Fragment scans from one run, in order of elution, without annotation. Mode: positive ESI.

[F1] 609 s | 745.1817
mz | Abundance
--- | ---
745.1804 | 100
738.5085 | 5
737.5005 | 10
680.4648 | 4
679.4622 | 10
621.4198 | 6
563.3742 | 8
554.3754 | 7
525.8569 | 4
525.3521 | 6
505.3337 | 6
496.8312 | 5
496.3285 | 8
467.8129 | 7
467.3087 | 11
447.2915 | 7
438.2869 | 12
409.7708 | 4
409.2673 | 8
389.2509 | 6
380.2465 | 9
351.2257 | 4
233.1768 | 4
186.1247 | 7
184.0769 | 7
175.1320 | 7
157.1235 | 5
117.0911 | 10

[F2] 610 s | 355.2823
mz | Abundance
--- | ---
355.2818 | 100
105.0345 | 5

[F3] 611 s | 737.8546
mz | Abundance
--- | ---
679.4584 | 49
621.4192 | 51
563.3784 | 49
554.3729 | 42
525.8525 | 30
525.3535 | 49
505.3335 | 70
496.8340 | 49
496.3279 | 84
467.8140 | 44
467.3102 | 62
447.2949 | 100
438.2893 | 81
411.3647 | 28
409.7688 | 34
409.2699 | 73
389.2535 | 91
380.2496 | 39
371.2402 | 32
233.1753 | 52
186.1264 | 41
175.1340 | 92
157.1219 | 49
157.1049 | 39
117.0917 | 98
115.0759 | 54
108.0871 | 31
99.0801 | 38

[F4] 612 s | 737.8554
mz | Abundance
--- | ---
679.4610 | 53
621.4182 | 52
563.3802 | 63
554.3723 | 35
525.3522 | 56
505.3345 | 79
496.8316 | 40
496.3313 | 72
467.8086 | 47
467.3117 | 77
448.2975 | 30
447.2962 | 85
438.2893 | 89
409.7732 | 29
409.2665 | 53
389.2512 | 72
380.2468 | 34
351.2254 | 29
331.2098 | 31
233.1760 | 51
186.1248 | 48
175.1338 | 91
157.1232 | 59
117.0918 | 100
115.0763 | 45
108.0860 | 30
99.0804 | 44
87.0454 | 31

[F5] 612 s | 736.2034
mz | Abundance
--- | ---
679.4658 | 47
621.4171 | 47
583.3902 | 35
563.3806 | 71
554.3747 | 39
525.8514 | 32
525.3499 | 56
505.3319 | 57
496.8305 | 26
496.3324 | 71
467.8124 | 44
467.3116 | 100
447.2946 | 94
438.7936 | 31
438.2908 | 98
409.7694 | 29
409.2684 | 75
389.2525 | 71
380.2479 | 48
371.2412 | 29
313.2008 | 30
233.1754 | 54
186.1254 | 55
175.1342 | 72
157.1234 | 56
117.0920 | 85
115.0757 | 41
87.0451 | 29

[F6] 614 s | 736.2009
mz | Abundance
--- | ---
679.4581 | 44
621.4156 | 46
583.3928 | 25
563.3755 | 53
554.3738 | 37
525.8551 | 26
525.3491 | 46
505.3356 | 56
496.8327 | 25
496.3322 | 59
467.8077 | 30
467.3110 | 78
447.2935 | 72
438.7901 | 29
438.2904 | 80
409.2686 | 67
389.2529 | 59
380.2461 | 45
371.2409 | 24
313.2013 | 25
233.1745 | 61
186.1246 | 35
175.1338 | 63
157.1227 | 41
117.0919 | 100
115.0762 | 26
108.0853 | 30
99.0817 | 33

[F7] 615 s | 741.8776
mz | Abundance
--- | ---
738.5022 | 38
737.5026 | 70
679.4631 | 72
621.4158 | 68
583.3925 | 36
563.3790 | 60
554.8770 | 39
554.3727 | 59
525.8542 | 48
525.3495 | 58
505.3358 | 66
497.3325 | 30
496.8331 | 49
496.3293 | 65
467.8127 | 66
467.3086 | 65
447.2922 | 96
438.7901 | 64
438.2873 | 97
409.7700 | 39
409.2684 | 100
389.2509 | 68
380.2475 | 52
233.1772 | 37
186.1255 | 64
175.1336 | 65
157.1214 | 34
117.0917 | 66

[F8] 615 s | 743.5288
mz | Abundance
--- | ---
738.5027 | 35
737.5039 | 87
679.4598 | 75
621.4194 | 70
583.3951 | 43
563.3756 | 72
554.3748 | 42
525.8526 | 35
525.3521 | 71
505.3350 | 78
496.8319 | 64
496.3317 | 82
467.8123 | 52
467.3105 | 95
447.2921 | 84
438.7910 | 46
438.2896 | 80
409.7724 | 35
409.2696 | 100
389.2500 | 70
380.2466 | 51
313.2000 | 36
233.1749 | 41
186.1245 | 48
175.1322 | 62
157.1209 | 40
117.0913 | 87
115.0754 | 31

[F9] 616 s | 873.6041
mz | Abundance
--- | ---
873.6039 | 100
853.5853 | 4
796.5441 | 2
795.5466 | 5
738.5029 | 2
737.5028 | 7
680.4672 | 3
679.4603 | 6
622.4244 | 3
621.4179 | 9
564.3785 | 3
563.3777 | 8
506.3408 | 2
505.3362 | 8
447.2927 | 8
389.2530 | 5
331.2118 | 2
313.1986 | 2
244.1665 | 2
233.1751 | 4
215.1459 | 3
186.1255 | 6
175.1336 | 6
157.1225 | 4
157.1041 | 5
117.0913 | 6
115.0753 | 2
99.0808 | 3

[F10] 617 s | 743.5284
mz | Abundance
--- | ---
738.5061 | 40
737.5035 | 100
680.4630 | 40
679.4606 | 92
622.4229 | 34
621.4177 | 84
583.3907 | 36
563.3744 | 84
554.3718 | 59
525.8537 | 47
525.3519 | 75
505.3346 | 87
496.8318 | 45
496.3309 | 83
467.8116 | 62
467.3112 | 85
447.2932 | 98
438.7890 | 42
438.2877 | 100
409.2675 | 87
389.2511 | 69
380.2476 | 68
233.1736 | 41
186.1252 | 36
175.1345 | 69
157.1241 | 38
117.0912 | 98
99.0811 | 43

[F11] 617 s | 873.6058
mz | Abundance
--- | ---
873.6041 | 100
854.5889 | 2
853.5861 | 4
796.5488 | 2
795.5463 | 5
738.5078 | 3
737.5013 | 6
680.4598 | 3
679.4597 | 7
622.4208 | 3
621.4193 | 9
564.3765 | 2
563.3752 | 8
506.3401 | 2
505.3356 | 8
447.2927 | 7
389.2521 | 6
331.2107 | 2
244.1656 | 3
233.1755 | 4
215.1450 | 3
186.1250 | 5
175.1335 | 5
157.1226 | 4
157.1051 | 3
117.0912 | 7
115.0761 | 2
99.0807 | 2

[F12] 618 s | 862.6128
mz | Abundance
--- | ---
859.5795 | 28
859.0837 | 50
853.5839 | 22
795.5409 | 37
738.5054 | 20
737.5045 | 50
679.4612 | 58
622.4227 | 26
621.4197 | 59
564.3810 | 21
563.3766 | 62
506.3355 | 20
505.3347 | 65
448.2962 | 23
447.2936 | 80
389.2509 | 62
331.2112 | 23
313.1982 | 24
233.1748 | 65
186.1245 | 33
175.1339 | 95
157.1230 | 63
157.1053 | 38
117.0913 | 100
115.0755 | 48
108.0874 | 21
99.0809 | 45
87.0449 | 22

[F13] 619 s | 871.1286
mz | Abundance
--- | ---
853.5891 | 38
796.5428 | 24
795.5431 | 56
738.5045 | 27
737.5029 | 68
680.4622 | 26
679.4612 | 76
622.4243 | 28
621.4188 | 94
564.3792 | 23
563.3771 | 88
506.3400 | 25
505.3349 | 85
448.2956 | 21
447.2928 | 90
389.2523 | 69
331.2125 | 22
313.1994 | 22
291.2163 | 22
233.1758 | 55
215.1461 | 31
186.1249 | 64
175.1335 | 91
157.1232 | 49
157.1044 | 37
117.0912 | 100
115.0761 | 34
99.0812 | 35

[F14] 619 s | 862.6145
mz | Abundance
--- | ---
859.5834 | 22
859.0857 | 44
858.5833 | 18
853.5834 | 21
795.5433 | 37
737.5031 | 48
680.4689 | 17
679.4615 | 53
622.4216 | 20
621.4194 | 55
563.3776 | 53
505.3348 | 56
447.2926 | 65
389.2499 | 59
331.2095 | 19
313.1986 | 16
233.1755 | 49
215.1489 | 17
186.1253 | 25
175.1339 | 87
157.1225 | 41
157.1053 | 28
137.1076 | 18
117.0912 | 100
115.0759 | 49
108.0871 | 22
99.0811 | 33
87.0449 | 15

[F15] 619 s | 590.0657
mz | Abundance
--- | ---
590.0677 | 100
563.3777 | 6
505.3327 | 5
496.3358 | 2
481.2315 | 2
467.3092 | 3
448.2980 | 2
447.2947 | 7
438.2934 | 2
409.2687 | 3
389.2510 | 6
365.1438 | 5
331.2114 | 2
313.2009 | 2
307.1046 | 2
261.1367 | 4
249.0645 | 5
247.0479 | 4
233.1775 | 2
233.1118 | 3
232.1157 | 6
209.0328 | 2
204.0914 | 3
203.0916 | 6
175.0737 | 2
174.0718 | 9
155.0800 | 2
117.0905 | 3

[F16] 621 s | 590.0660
mz | Abundance
--- | ---
590.0659 | 100
564.3828 | 3
563.3748 | 6
539.2736 | 3
505.3318 | 7
496.3339 | 3
481.2320 | 3
467.3180 | 2
447.2931 | 6
423.1870 | 2
390.2588 | 2
389.2488 | 7
380.2407 | 2
365.1467 | 4
331.2075 | 3
307.1049 | 3
262.1342 | 2
261.1366 | 4
249.0622 | 7
232.1140 | 10
209.0325 | 4
203.0921 | 5
191.0216 | 2
175.0720 | 4
174.0716 | 6
155.0805 | 3
117.0922 | 4
99.0805 | 2

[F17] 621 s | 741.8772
mz | Abundance
--- | ---
737.5051 | 82
680.4669 | 35
679.4613 | 65
621.4200 | 67
612.4159 | 32
563.3760 | 55
554.8746 | 34
554.3717 | 66
525.8533 | 45
525.3509 | 67
505.3336 | 65
496.8340 | 42
496.3301 | 84
467.8105 | 44
467.3101 | 100
447.2946 | 71
438.7928 | 56
438.2876 | 93
409.2690 | 80
389.2516 | 71
380.2471 | 69
371.2397 | 31
313.2003 | 32
233.1750 | 42
186.1264 | 36
175.1339 | 73
157.1051 | 32
117.0912 | 82

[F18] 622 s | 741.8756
mz | Abundance
--- | ---
737.5040 | 90
679.4597 | 77
621.4194 | 81
612.4103 | 36
583.3931 | 48
563.3772 | 71
554.3721 | 49
525.8532 | 56
525.3513 | 68
505.3349 | 68
496.8354 | 63
496.3301 | 91
467.8103 | 82
467.3095 | 100
447.2938 | 85
438.7895 | 56
438.2893 | 98
409.7700 | 44
409.2672 | 78
389.2511 | 90
380.2480 | 68
313.1987 | 39
233.1756 | 43
186.1252 | 46
175.1342 | 59
157.1230 | 47
117.0913 | 99
99.0809 | 45

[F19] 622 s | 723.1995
mz | Abundance
--- | ---
425.3066 | 6
337.1073 | 9
291.2171 | 10
233.1750 | 24
176.1368 | 10
175.1326 | 70
173.1100 | 6
166.1307 | 9
159.1385 | 6
157.1235 | 33
137.1111 | 11
118.0954 | 10
117.0916 | 100
115.0758 | 43
108.0862 | 24
100.0879 | 5
99.0800 | 16
97.0647 | 10
88.0494 | 7
87.0436 | 26

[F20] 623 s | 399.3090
mz | Abundance
--- | ---
399.3092 | 100
397.4269 | 10
396.4185 | 19
337.1072 | 3
144.1396 | 4
133.9745 | 3

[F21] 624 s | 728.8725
mz | Abundance
--- | ---
725.8369 | 15
679.4598 | 19
621.4163 | 16
564.3757 | 10
563.3783 | 26
506.3467 | 9
505.3349 | 33
447.2981 | 35
429.2809 | 12
389.2519 | 21
371.2406 | 12
331.2115 | 12
313.2012 | 12
291.2159 | 16
233.1754 | 47
215.1585 | 10
195.1510 | 17
186.1250 | 24
175.1335 | 78
166.1284 | 34
158.1267 | 12
157.1229 | 54
137.1077 | 53
117.0923 | 100
115.0760 | 41
108.0870 | 86
99.0812 | 35
87.0445 | 36

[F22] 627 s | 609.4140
mz | Abundance
--- | ---
609.4144 | 100
564.3806 | 4
563.3765 | 6
505.3387 | 5
496.3315 | 3
481.2405 | 3
467.3090 | 3
448.2926 | 2
447.2918 | 7
438.2803 | 4
409.2675 | 4
389.2534 | 5
380.2484 | 3
371.2422 | 3
365.1414 | 3
351.2291 | 3
331.2125 | 5
313.1965 | 2
261.1319 | 3
249.0670 | 4
232.1128 | 8
209.0291 | 3
203.0923 | 5
175.1345 | 4
174.0722 | 5
155.0789 | 3
117.0925 | 4
99.0818 | 2

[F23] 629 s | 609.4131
mz | Abundance
--- | ---
609.4139 | 100
563.3786 | 6
505.3374 | 7
496.3372 | 3
481.2332 | 2
467.3099 | 3
447.2893 | 7
438.2889 | 4
429.2820 | 2
409.2687 | 5
389.2530 | 6
380.2492 | 3
351.2271 | 2
331.2115 | 2
313.1996 | 3
307.1085 | 3
261.1365 | 3
249.0619 | 2
233.1772 | 2
232.1157 | 4
215.1480 | 2
204.0911 | 3
203.0938 | 5
175.1337 | 3
174.0723 | 5
155.0789 | 3
117.0916 | 4
99.0809 | 2

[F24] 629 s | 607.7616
mz | Abundance
--- | ---
605.4197 | 25
563.3822 | 60
506.3416 | 25
505.3360 | 100
467.8141 | 27
467.3098 | 30
447.2915 | 87
438.2884 | 59
409.2677 | 41
390.2528 | 28
389.2538 | 78
380.2470 | 62
371.2402 | 39
351.2265 | 30
313.1977 | 55
290.1569 | 34
261.1356 | 26
249.0654 | 26
233.1760 | 43
232.1175 | 61
203.0929 | 79
186.1280 | 39
175.1342 | 52
174.0731 | 53
157.1040 | 32
155.0797 | 40
117.0915 | 84
115.0757 | 32

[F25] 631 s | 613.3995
mz | Abundance
--- | ---
611.0911 | 6
610.7536 | 15
610.4177 | 54
610.0829 | 100
609.7493 | 36
597.3167 | 9
563.3768 | 9
539.2690 | 5
505.3343 | 10
481.2314 | 8
447.2965 | 6
423.1917 | 9
389.2529 | 6
365.1454 | 10
347.1383 | 4
307.1042 | 10
290.1547 | 6
261.1358 | 4
249.0614 | 10
247.0491 | 10
233.1126 | 5
232.1151 | 14
209.0328 | 8
204.0934 | 5
203.0937 | 14
175.0688 | 5
174.0726 | 12
155.0798 | 4

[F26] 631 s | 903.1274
mz | Abundance
--- | ---
903.1284 | 100
901.6175 | 9
900.6514 | 3
854.5833 | 3
853.5848 | 4
795.5445 | 7
738.5073 | 3
737.4990 | 9
680.4622 | 3
679.4593 | 9
622.4207 | 3
621.4191 | 9
564.3842 | 3
563.3766 | 8
505.3367 | 7
447.2949 | 10
389.2504 | 7
331.2102 | 3
244.1674 | 2
233.1757 | 4
215.1476 | 3
186.1241 | 7
175.1339 | 6
157.1230 | 4
157.1043 | 3
117.0916 | 8
115.0757 | 3
99.0817 | 4

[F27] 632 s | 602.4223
mz | Abundance
--- | ---
563.3754 | 38
525.3597 | 20
505.3346 | 67
496.8355 | 24
496.3319 | 25
467.8069 | 27
467.3106 | 39
448.2991 | 20
447.2934 | 100
438.7928 | 25
438.2888 | 49
409.7673 | 29
409.2686 | 41
389.2520 | 61
380.7489 | 20
380.2466 | 49
371.2411 | 20
351.2256 | 30
331.2096 | 21
313.1985 | 33
232.1133 | 33
203.0925 | 22
175.1343 | 29
174.0731 | 24
157.1249 | 21
117.0921 | 60
115.0751 | 30
99.0811 | 22

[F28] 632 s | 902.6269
mz | Abundance
--- | ---
902.6252 | 100
900.1486 | 3
853.5906 | 5
796.5466 | 3
795.5450 | 7
738.5037 | 4
737.5039 | 10
680.4637 | 4
679.4623 | 10
622.4216 | 3
621.4187 | 12
563.3790 | 11
505.3330 | 8
448.2965 | 3
447.2939 | 11
389.2525 | 7
273.1879 | 3
244.1670 | 4
233.1743 | 4
215.1467 | 5
206.1400 | 3
186.1257 | 9
175.1337 | 8
157.1208 | 6
157.1059 | 5
117.0915 | 9
115.0767 | 3
99.0809 | 5

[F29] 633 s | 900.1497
mz | Abundance
--- | ---
900.1479 | 20
853.5906 | 25
796.5469 | 25
795.5411 | 36
738.5084 | 32
737.5031 | 74
680.4658 | 34
679.4600 | 76
622.4253 | 22
621.4169 | 85
564.3772 | 19
563.3749 | 78
506.3378 | 21
505.3369 | 52
448.2965 | 23
447.2951 | 80
389.2504 | 65
313.1994 | 21
273.1885 | 19
233.1751 | 58
215.1473 | 32
186.1261 | 49
175.1333 | 91
157.1230 | 46
157.1054 | 38
117.0917 | 100
115.0761 | 23
99.0805 | 44

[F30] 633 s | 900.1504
mz | Abundance
--- | ---
900.1509 | 21
853.5890 | 38
796.5480 | 23
795.5438 | 65
738.5078 | 32
737.5037 | 74
680.4565 | 28
679.4628 | 93
622.4221 | 28
621.4180 | 84
564.3802 | 23
563.3770 | 80
506.3397 | 28
505.3351 | 84
448.2993 | 24
447.2934 | 73
389.2503 | 64
273.1883 | 23
244.1648 | 23
233.1754 | 54
215.1479 | 30
186.1242 | 53
175.1337 | 88
157.1213 | 62
117.0915 | 100
115.0751 | 25
99.0811 | 49
87.0452 | 25

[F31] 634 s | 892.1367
mz | Abundance
--- | ---
888.6155 | 18
853.5861 | 22
795.5446 | 36
738.5095 | 18
737.5051 | 42
680.4631 | 13
679.4590 | 33
622.4229 | 15
621.4189 | 43
564.3821 | 13
563.3762 | 52
505.3383 | 36
448.2965 | 15
447.2921 | 45
389.2513 | 43
331.2137 | 14
313.2004 | 16
291.2165 | 15
233.1768 | 36
186.1246 | 35
175.1335 | 61
157.1236 | 41
157.1039 | 19
117.0919 | 100
115.0760 | 26
108.0865 | 13
99.0816 | 27
87.0450 | 14

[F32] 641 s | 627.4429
mz | Abundance
--- | ---
624.0375 | 66
621.4194 | 98
564.3802 | 29
563.3788 | 64
506.3366 | 28
505.3358 | 100
496.3345 | 42
467.3107 | 69
448.2976 | 27
447.2907 | 68
445.2777 | 29
438.2874 | 50
409.7682 | 26
409.2689 | 44
389.2517 | 88
387.2350 | 30
380.2482 | 29
371.2424 | 38
331.2093 | 35
313.1989 | 35
249.0651 | 26
232.1158 | 38
175.1327 | 47
174.0719 | 28
157.1034 | 31
117.0913 | 52
115.0757 | 48
99.0814 | 31

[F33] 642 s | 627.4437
mz | Abundance
--- | ---
624.0352 | 51
621.4174 | 96
619.4086 | 25
564.3820 | 29
563.3735 | 54
525.8546 | 25
525.3543 | 29
506.3380 | 37
505.3357 | 100
496.3311 | 48
467.3130 | 50
447.2935 | 97
438.7958 | 30
438.2864 | 53
409.2701 | 48
389.2515 | 90
380.7524 | 25
380.2522 | 44
371.2386 | 27
331.2095 | 36
233.1756 | 31
203.0950 | 43
186.1259 | 33
175.1329 | 40
155.0794 | 25
117.0909 | 44
115.0752 | 29
99.0809 | 24

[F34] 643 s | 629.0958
mz | Abundance
--- | ---
629.0956 | 100
622.4203 | 4
621.4194 | 10
563.3756 | 10
525.3503 | 3
505.3347 | 9
496.3306 | 4
467.3113 | 7
447.2928 | 13
438.7910 | 4
438.2901 | 6
409.7692 | 3
409.2670 | 6
389.2493 | 10
380.2480 | 5
371.2381 | 4
351.2238 | 3
331.2083 | 3
313.2007 | 5
249.0637 | 3
233.1745 | 3
232.1149 | 3
203.0930 | 3
175.1330 | 5
174.0724 | 6
157.1234 | 3
157.1049 | 4
117.0920 | 6

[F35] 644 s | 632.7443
mz | Abundance
--- | ---
630.4308 | 5
630.0985 | 14
629.7631 | 62
629.4299 | 100
629.0944 | 59
628.7684 | 6
621.4209 | 7
563.3837 | 8
539.2721 | 4
505.3342 | 6
481.2270 | 6
447.2927 | 4
423.1945 | 5
365.1501 | 9
307.1035 | 10
261.1346 | 5
251.0581 | 6
249.0630 | 11
247.0484 | 5
233.1114 | 5
232.1142 | 11
209.0304 | 6
204.0920 | 5
203.0933 | 9
175.0712 | 7
174.0719 | 12
155.0791 | 5
99.0804 | 4

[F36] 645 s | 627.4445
mz | Abundance
--- | ---
622.4244 | 28
621.4190 | 88
564.3735 | 24
563.3757 | 64
525.3556 | 24
505.3355 | 86
496.3344 | 33
467.8121 | 26
467.3109 | 42
448.2969 | 25
447.2926 | 100
438.7916 | 27
438.2879 | 43
409.7713 | 35
409.2678 | 61
389.2508 | 81
380.2459 | 34
371.2412 | 23
351.2232 | 37
331.2122 | 32
313.2003 | 45
233.1757 | 26
232.1138 | 31
203.0936 | 30
186.1234 | 35
175.1337 | 32
174.0725 | 38
117.0907 | 65

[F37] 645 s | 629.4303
mz | Abundance
--- | ---
629.4297 | 100
622.4195 | 6
621.4196 | 13
564.3793 | 5
563.3788 | 13
539.2725 | 4
525.3503 | 4
506.3355 | 4
505.3336 | 13
496.3303 | 7
467.8067 | 5
467.3089 | 9
448.2942 | 4
447.2933 | 18
438.7885 | 5
438.2898 | 10
409.2677 | 10
389.2527 | 10
380.2475 | 7
371.2404 | 5
351.2266 | 5
331.2095 | 5
313.1979 | 5
249.0637 | 5
203.0947 | 5
175.1331 | 6
174.0731 | 6
117.0913 | 8

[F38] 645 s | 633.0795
mz | Abundance
--- | ---
630.4360 | 15
630.0981 | 46
629.7646 | 100
629.4270 | 87
629.0967 | 11
622.4144 | 9
621.4141 | 21
563.3749 | 20
539.2722 | 13
505.3356 | 19
481.2290 | 13
447.2911 | 15
423.1901 | 13
389.2501 | 11
365.1451 | 24
307.1063 | 19
305.0917 | 10
261.1347 | 16
251.0583 | 10
249.0628 | 28
247.0507 | 13
233.1118 | 9
232.1137 | 27
211.0273 | 9
209.0324 | 14
207.0162 | 9
203.0932 | 19
174.0717 | 29

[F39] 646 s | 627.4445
mz | Abundance
--- | ---
624.0316 | 22
622.4233 | 25
621.4184 | 85
564.3779 | 23
563.3785 | 66
505.3360 | 71
496.3307 | 30
467.8122 | 26
467.3108 | 45
448.2944 | 26
447.2926 | 100
438.7914 | 29
438.2889 | 46
409.2669 | 57
389.2502 | 79
380.2472 | 43
371.2419 | 26
331.2101 | 28
313.2010 | 30
233.1759 | 22
232.1141 | 23
203.0944 | 28
186.1243 | 23
175.1329 | 35
174.0729 | 26
157.1043 | 20
117.0914 | 45
115.0755 | 20

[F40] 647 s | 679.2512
mz | Abundance
--- | ---
367.1418 | 3
366.1392 | 24
365.1363 | 100
338.1092 | 11
337.1052 | 49

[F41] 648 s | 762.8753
mz | Abundance
--- | ---
738.5040 | 42
737.5006 | 77
679.4562 | 78
621.4164 | 74
583.3959 | 46
563.3779 | 52
554.3694 | 44
525.8527 | 30
525.3493 | 63
505.3376 | 67
496.3312 | 75
467.8122 | 34
467.3102 | 94
447.2927 | 65
438.7929 | 34
438.2875 | 72
409.7688 | 35
409.2653 | 57
389.2521 | 47
380.2481 | 56
351.2256 | 34
233.1756 | 56
186.1244 | 57
175.1331 | 93
157.1226 | 50
117.0918 | 100
115.0753 | 36
99.0813 | 40

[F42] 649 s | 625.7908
mz | Abundance
--- | ---
624.0325 | 21
623.0315 | 100
622.0306 | 69
621.4175 | 40
564.3811 | 12
563.3781 | 35
525.3511 | 11
506.3398 | 11
505.3363 | 39
496.3304 | 15
467.3071 | 24
447.2932 | 54
438.7928 | 15
438.2893 | 31
409.7706 | 14
409.2677 | 21
389.2503 | 40
380.2488 | 19
371.2444 | 13
351.2261 | 13
331.2107 | 14
313.1993 | 16
233.1764 | 14
232.1148 | 13
203.0919 | 12
175.1329 | 21
157.1225 | 12
117.0920 | 27

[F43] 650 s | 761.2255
mz | Abundance
--- | ---
737.5012 | 73
679.4576 | 54
621.4185 | 50
583.3938 | 32
563.3756 | 59
554.3752 | 53
525.8541 | 43
525.3488 | 61
505.3353 | 76
496.8339 | 49
496.3272 | 81
467.8091 | 41
467.3081 | 94
447.2944 | 87
438.7915 | 41
438.2901 | 100
409.7690 | 33
409.2660 | 70
389.2513 | 52
380.2448 | 63
313.2003 | 34
233.1768 | 37
186.1255 | 41
175.1341 | 83
157.1214 | 33
117.0913 | 88
115.0757 | 39
99.0808 | 36

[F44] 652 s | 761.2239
mz | Abundance
--- | ---
738.5043 | 33
737.5033 | 71
679.4607 | 70
621.4175 | 49
583.3938 | 43
563.3762 | 62
554.8768 | 32
554.3738 | 60
525.8531 | 43
525.3520 | 94
505.3350 | 83
496.8325 | 41
496.3292 | 74
467.8128 | 53
467.3098 | 89
447.2922 | 83
438.7915 | 59
438.2888 | 100
409.2677 | 89
389.2513 | 56
380.2455 | 55
233.1752 | 65
186.1255 | 60
175.1326 | 83
117.0912 | 96
115.0747 | 38
108.0857 | 35
99.0813 | 36

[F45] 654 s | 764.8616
mz | Abundance
--- | ---
764.8620 | 100
738.5078 | 11
737.5020 | 21
679.4590 | 21
621.4210 | 17
583.8962 | 9
583.3918 | 13
563.3746 | 15
554.8710 | 10
554.3738 | 13
525.8549 | 10
525.3522 | 18
505.3347 | 17
496.3312 | 27
467.8146 | 13
467.3090 | 21
447.2935 | 22
438.7892 | 13
438.2885 | 22
409.7701 | 11
409.2682 | 22
389.2520 | 13
380.2483 | 17
351.2241 | 10
186.1234 | 12
175.1334 | 14
157.1213 | 9
117.0910 | 16

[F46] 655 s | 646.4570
mz | Abundance
--- | ---
621.4202 | 57
563.3759 | 55
525.8571 | 24
506.3355 | 21
505.3343 | 61
496.8325 | 22
496.3323 | 27
467.3062 | 32
448.2985 | 36
447.2903 | 67
438.7903 | 21
438.2862 | 43
409.7672 | 21
409.2651 | 41
389.2513 | 50
380.2458 | 45
371.2386 | 26
337.1046 | 100
331.2072 | 25
313.1980 | 21
233.1748 | 36
186.1242 | 28
175.1332 | 49
174.0726 | 26
157.1031 | 25
117.0907 | 34
115.9651 | 22
115.0756 | 29

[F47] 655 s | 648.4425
mz | Abundance
--- | ---
648.4435 | 100
622.4169 | 4
621.4192 | 12
563.3772 | 9
554.3752 | 4
525.3495 | 4
506.3395 | 4
505.3348 | 9
496.8327 | 5
496.3309 | 4
467.8143 | 5
467.3106 | 9
448.2952 | 4
447.2930 | 11
438.7928 | 5
438.2896 | 11
409.2700 | 6
389.2516 | 9
380.2460 | 6
338.1085 | 6
337.1052 | 44
313.1995 | 6
232.1136 | 5
186.1242 | 4
175.1319 | 6
174.0724 | 4
117.0919 | 11
115.0753 | 5

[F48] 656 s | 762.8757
mz | Abundance
--- | ---
737.5029 | 81
679.4592 | 77
621.4194 | 58
583.3945 | 41
563.3773 | 76
554.8759 | 37
554.3722 | 47
525.8522 | 31
525.3520 | 66
505.3347 | 74
496.8316 | 39
496.3311 | 70
467.8112 | 37
467.3108 | 82
447.2923 | 92
438.7891 | 46
438.2873 | 86
409.2672 | 82
389.2520 | 63
380.2477 | 46
233.1750 | 49
186.1251 | 44
175.1329 | 86
157.1226 | 47
157.1039 | 31
117.0914 | 100
115.0761 | 38
99.0810 | 43

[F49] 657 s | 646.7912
mz | Abundance
--- | ---
621.4188 | 79
564.3843 | 24
563.3771 | 75
525.8524 | 26
525.3490 | 32
505.3341 | 92
503.3180 | 26
496.3337 | 45
467.8158 | 25
467.3110 | 41
448.2962 | 31
447.2928 | 100
445.2752 | 27
438.2917 | 56
409.2674 | 79
389.2539 | 93
380.2448 | 45
371.2439 | 31
351.2257 | 27
337.1040 | 92
313.1992 | 32
233.1733 | 28
186.1244 | 42
175.1327 | 49
157.1231 | 38
157.1055 | 36
117.0916 | 62
115.0758 | 29

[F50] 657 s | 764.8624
mz | Abundance
--- | ---
764.8642 | 100
737.5009 | 23
680.4600 | 9
679.4602 | 14
621.4161 | 18
583.8944 | 10
583.3961 | 9
563.3762 | 14
554.8784 | 9
554.3737 | 12
525.8547 | 12
525.3505 | 16
505.3351 | 16
496.8299 | 10
496.3303 | 22
467.8121 | 13
467.3107 | 22
447.2928 | 22
438.7915 | 14
438.2903 | 26
409.7674 | 11
409.2677 | 21
389.2507 | 14
380.2452 | 17
313.1994 | 10
186.1250 | 11
175.1338 | 15
117.0905 | 15

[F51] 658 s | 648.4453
mz | Abundance
--- | ---
648.4441 | 100
622.4235 | 5
621.4186 | 10
564.3765 | 3
563.3746 | 10
525.3517 | 3
505.3354 | 10
496.3306 | 7
467.8125 | 4
467.3092 | 6
447.2934 | 15
438.2892 | 9
409.7716 | 4
409.2694 | 8
389.2521 | 11
380.7488 | 3
380.2480 | 5
371.2395 | 4
337.1049 | 20
331.2072 | 3
313.1995 | 4
233.1759 | 3
232.1156 | 3
186.1239 | 3
175.1336 | 5
174.0731 | 4
157.1209 | 3
117.0909 | 6

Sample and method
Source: Homo sapiens
MS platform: maXis
Preparation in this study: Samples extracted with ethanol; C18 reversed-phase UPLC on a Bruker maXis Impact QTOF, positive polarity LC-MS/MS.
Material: oral cavity swab
Clinical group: healthy late preterm infant
Method: C18 RP-UPLC maXis Impact positive mode
